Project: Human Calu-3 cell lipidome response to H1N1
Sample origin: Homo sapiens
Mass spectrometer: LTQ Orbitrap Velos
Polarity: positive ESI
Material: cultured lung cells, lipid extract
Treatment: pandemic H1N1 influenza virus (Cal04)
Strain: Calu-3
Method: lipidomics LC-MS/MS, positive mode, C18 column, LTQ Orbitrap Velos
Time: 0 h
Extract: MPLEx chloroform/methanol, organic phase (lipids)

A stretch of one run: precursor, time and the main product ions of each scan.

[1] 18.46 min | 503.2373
mass/charge	Int.
219.162	6
281.156	5
284.269	6
297.079	4
321.850	4
353.238	7
359.226	10
361.336	10
362.170	8
367.369	5
371.444	5
383.248	5
413.084	5
418.078	7
427.192	6
443.085	11
444.157	10
445.234	8
447.319	15
459.106	9
467.679	7
471.342	6
476.238	5
485.273	53
486.332	100
492.249	9
494.384	10
494.993	24

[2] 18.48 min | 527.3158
mass/charge	Int.
191.068	50
398.161	55
453.405	5
454.233	50
509.550	21
510.366	100

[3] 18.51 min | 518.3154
mass/charge	Int.
146.980	100
313.269	70
459.242	69
518.312	9

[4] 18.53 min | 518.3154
mass/charge	Int.
459.228	100
459.853	10
490.935	4
500.510	5
501.444	12

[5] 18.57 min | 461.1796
mass/charge	Int.
335.174	16
405.168	20
433.128	100

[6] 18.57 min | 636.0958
mass/charge	Int.
99.043	15
99.078	9
109.063	22
117.870	5
127.074	80
141.090	8
155.068	13
167.979	5
173.077	10
184.070	17
220.061	5
234.120	5
245.261	5
277.767	5
320.398	5
468.735	7
517.038	11
573.062	100
575.250	7
607.328	6

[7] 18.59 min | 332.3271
mass/charge	Int.
91.053	3
119.084	44
212.234	11
214.250	2
240.265	5
290.244	5
332.327	100

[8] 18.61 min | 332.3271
mass/charge	Int.
119.118	62
150.089	4
171.070	8
212.233	100
214.212	15
223.161	11
241.127	4
248.064	4
249.121	4
255.021	6
256.202	4
271.954	10
274.300	6
278.206	6
287.039	5
290.256	55
291.002	6
296.189	8
297.216	8
314.124	32
315.211	57

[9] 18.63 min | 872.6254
mass/charge	Int.
687.193	9
687.800	100
785.456	20
854.590	4

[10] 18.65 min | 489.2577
mass/charge	Int.
195.062	5
205.090	5
291.039	6
296.113	7
333.100	9
358.998	7
361.247	15
373.188	13
375.390	4
376.223	12
377.278	9
383.955	8
401.104	12
403.843	10
404.977	5
407.496	9
415.909	8
429.313	40
430.143	13
431.350	40
432.222	28
433.375	87
445.240	22
446.257	8
448.061	6
453.217	21
454.391	5
457.316	7
458.457	5
462.137	9
471.453	100
472.303	40
473.032	6
480.385	37
481.002	35
481.919	10

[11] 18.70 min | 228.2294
mass/charge	Int.
100.032	8
102.038	16
116.070	40
126.036	6
128.087	28
144.057	8
158.130	8
166.034	17
173.084	6
182.200	14
193.221	8
195.170	10
209.154	5
210.122	100
211.109	48

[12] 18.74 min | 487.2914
mass/charge	Int.
235.106	5
319.105	20
375.167	100
431.228	13

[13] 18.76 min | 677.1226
mass/charge	Int.
115.007	5
130.985	4
159.017	5
166.863	5
176.066	5
184.071	18
203.953	5
206.975	5
302.181	5
328.777	5
360.246	5
506.907	5
515.311	100
519.938	5
565.171	5
646.836	6

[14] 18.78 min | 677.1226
mass/charge	Int.
184.007	41
279.254	18
291.258	14
450.676	15
458.281	25
459.376	15
488.261	15
489.399	15
491.509	20
515.519	55
537.415	17
549.265	18
556.987	24
564.194	16
586.609	15
592.158	31
599.530	14
614.196	21
616.946	48
617.559	35
618.527	14
619.356	16
620.294	58
621.098	50
633.622	31
634.382	29
641.225	14
643.405	21
645.474	30
647.272	17
658.774	100
659.639	51
660.483	15
661.584	33
663.387	15
668.245	35

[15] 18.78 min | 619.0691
mass/charge	Int.
99.043	25
99.079	12
109.063	39
127.074	100
155.068	14
173.078	6
517.038	15
573.064	89

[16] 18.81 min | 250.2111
mass/charge	Int.
121.158	1
164.918	5
192.025	1
204.133	2
207.970	1
223.974	8
232.072	3
241.984	23
250.211	100

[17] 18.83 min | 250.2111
mass/charge	Int.
108.038	6
134.161	12
135.132	5
164.864	4
166.218	8
173.206	6
180.077	22
191.185	7
192.143	24
205.111	5
206.166	24
208.137	8
208.934	14
215.135	9
232.213	100
233.111	19

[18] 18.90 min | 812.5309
mass/charge	Int.
207.923	86
454.256	8
456.351	4
605.596	98
627.663	77
645.612	4
714.746	32
725.511	100
794.516	8
795.468	6
812.541	27

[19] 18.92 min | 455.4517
mass/charge	Int.
183.981	4
213.210	4
228.257	100
270.751	4
313.335	4
314.287	31
315.267	9
338.262	5
349.238	14
350.383	5
351.301	7
352.100	4
370.072	11
371.102	7
396.194	7
397.185	15
411.932	9
414.148	6
427.224	9
437.354	52
438.453	16
447.005	8

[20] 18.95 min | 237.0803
mass/charge	Int.
116.967	78
134.977	10
195.033	100
237.081	6

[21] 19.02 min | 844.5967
mass/charge	Int.
659.644	100
757.553	10
826.409	5

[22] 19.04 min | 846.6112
mass/charge	Int.
564.376	10
661.703	100
679.595	6
759.610	10
760.949	5

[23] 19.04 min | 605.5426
mass/charge	Int.
93.069	12
95.084	84
97.100	43
107.084	11
109.100	62
111.079	4
111.115	23
121.100	39
123.115	26
135.115	40
137.131	13
149.130	18
151.146	4
153.125	6
165.162	7
247.239	16
265.249	26
267.266	8
605.542	100

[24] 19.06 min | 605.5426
mass/charge	Int.
135.179	4
265.312	40
267.275	13
332.192	9
341.191	7
428.350	4
441.302	15
442.371	58
455.370	8
460.180	14
469.383	9
470.464	12
484.266	6
507.494	5
520.548	15
521.228	4
523.208	7
531.488	13
545.294	23
546.368	14
547.397	100
558.124	6
561.293	11
569.275	18
570.346	17
573.392	5
584.193	4
587.450	37
588.480	100
589.186	8

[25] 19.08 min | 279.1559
mass/charge	Int.
149.053	25
151.196	16
166.983	22
199.203	5
205.000	100
217.068	6
219.136	6
221.210	8
223.064	7
225.212	4
235.007	6
237.213	6
243.216	14
247.223	4
251.030	5
261.189	70
262.286	24

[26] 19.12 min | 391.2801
mass/charge	Int.
149.021	100
167.031	8

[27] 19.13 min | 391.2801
mass/charge	Int.
113.046	24
148.977	76
166.930	19
261.077	27
279.068	100
373.145	5

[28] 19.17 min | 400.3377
mass/charge	Int.
239.166	10
256.197	4
300.150	13
341.277	100

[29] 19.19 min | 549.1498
mass/charge	Int.
116.976	17
184.149	9
205.260	5
208.086	4
279.257	8
321.266	9
419.218	5
429.309	6
431.474	9
433.289	17
443.317	23
447.288	7
449.280	8
461.250	17
463.399	9
464.229	9
471.381	6
472.395	11
486.258	5
488.549	12
489.255	30
490.035	10
491.257	20
492.080	8
493.305	42
503.447	6
514.376	4
519.262	19
524.833	5
530.654	33
531.400	99
532.245	100
537.943	4
540.278	31
540.919	19

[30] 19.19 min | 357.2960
mass/charge	Int.
115.038	33
227.922	14
267.964	30
287.002	14
298.843	5
316.854	100
326.849	24
328.087	10
329.131	14
339.228	5

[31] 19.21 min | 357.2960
mass/charge	Int.
113.125	8
114.977	31
133.029	26
227.195	13
230.994	12
245.117	100
296.337	4
297.184	4
298.226	4
314.953	4
321.385	6
339.193	36
340.345	6

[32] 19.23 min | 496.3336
mass/charge	Int.
104.106	56
184.071	100
478.323	10
496.333	21

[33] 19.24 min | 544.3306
mass/charge	Int.
104.106	12
146.980	100
339.285	53
361.266	5
485.257	91
544.329	14

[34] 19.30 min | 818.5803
mass/charge	Int.
304.736	5
449.436	5
489.099	5
554.342	9
568.546	9
633.661	100
659.346	4
678.271	9
686.626	7
719.025	5
731.736	25
759.685	5
773.610	5
782.566	7
786.442	4
800.542	33
801.524	14
808.935	7

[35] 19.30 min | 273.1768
mass/charge	Int.
95.084	3
107.085	2
109.100	4
116.967	18
117.008	2
119.084	2
121.100	1
124.086	1
127.013	3
133.100	2
147.017	2
147.115	10
149.130	3
151.111	1
161.130	2
170.907	3
217.154	2
227.176	2
229.192	2
231.919	3
232.921	2
234.842	1
241.058	5
255.170	15
255.207	4
273.179	100

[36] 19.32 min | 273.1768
mass/charge	Int.
100.967	6
118.087	5
147.168	25
163.093	8
171.001	5
175.212	25
183.231	7
198.133	5
199.112	8
201.132	4
213.010	10
229.277	25
232.134	5
241.076	6
245.260	21
255.185	100

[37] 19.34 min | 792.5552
mass/charge	Int.
183.967	30
249.103	8
273.185	63
274.225	20
275.149	12
465.286	13
499.349	6
520.169	12
522.104	8
545.114	15
546.356	11
557.370	9
563.166	7
586.840	8
607.422	77
609.314	12
611.128	10
638.196	14
640.949	11
651.763	12
655.616	8
661.503	8
694.751	19
703.332	12
705.557	100
706.304	8
707.511	21
710.261	11
731.448	21
733.694	56
736.515	10
749.542	11
757.447	22
774.535	67
775.669	80
783.416	31

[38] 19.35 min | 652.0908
mass/charge	Int.
115.074	48
125.058	4
143.068	100
171.063	24
547.048	8

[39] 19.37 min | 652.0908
mass/charge	Int.
170.977	14
634.404	10
635.104	100

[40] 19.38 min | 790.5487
mass/charge	Int.
591.411	11
605.651	100
662.400	5
718.568	6
731.571	11
741.414	4
773.002	20
773.750	60
774.847	6
